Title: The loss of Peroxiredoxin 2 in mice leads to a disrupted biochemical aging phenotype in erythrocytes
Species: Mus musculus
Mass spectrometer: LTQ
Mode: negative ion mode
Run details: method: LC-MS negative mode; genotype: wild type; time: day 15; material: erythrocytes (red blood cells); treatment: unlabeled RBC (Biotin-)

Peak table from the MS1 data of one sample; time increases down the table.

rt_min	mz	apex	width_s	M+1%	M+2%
1.18	309.2	1.0e3	5	-	-
1.19	111.3	3.6e3	6	-	-
1.19	328.5	1.6e3	5	-	-
1.19	223.2	1.6e3	9	-	-
1.19	260.3	1.3e3	2	-	-
1.20	260.8	1.7e3	5	-	-
1.20	286.3	1.0e3	6	-	-
1.20	298.4	1.0e3	5	-	-
1.20	289.9	1.2e3	2	-	-
1.21	378.2	1.7e3	3	37	-
1.23	264.2	1.6e3	7	-	-
1.23	288.1	1.3e3	4	-	-
1.23	355.0	1.4e3	4	-	-
1.23	359.2	1.0e3	3	-	-
1.24	120.4	4.4e3	16	-	-
1.25	257.2	2.2e3	4	-	-
1.25	320.6	1.7e3	7	-	-
1.25	235.0	1.7e3	4	-	-
1.25	289.2	1.0e3	2	-	-
1.25	326.2	9.8e2	2	-	-
1.26	180.1	3.6e3	4	-	-
1.26	327.3	1.4e3	4	-	-
1.27	326.1	2.3e3	2	-	-
1.27	286.6	1.1e3	5	-	-
1.27	447.0	1.1e3	2	-	-
1.28	240.1	1.1e3	5	-	-
1.28	566.2	9.9e2	3	28	29
1.28	533.0	9.7e2	4	-	-
1.29	396.8	2.2e3	4	36	19
1.29	363.7	1.3e3	4	-	-
1.29	202.3	1.5e3	7	-	-
1.29	696.3	1.3e3	2	-	-
1.29	748.2	1.2e3	4	-	-
1.29	396.3	1.2e3	4	-	-
1.30	204.2	1.5e3	2	-	-
1.30	351.0	1.1e3	12	-	-
1.32	699.9	1.5e3	2	-	-
1.32	745.0	1.0e3	2	-	-
1.32	274.2	8.6e3	2	12	-
1.32	698.8	1.4e3	2	-	-
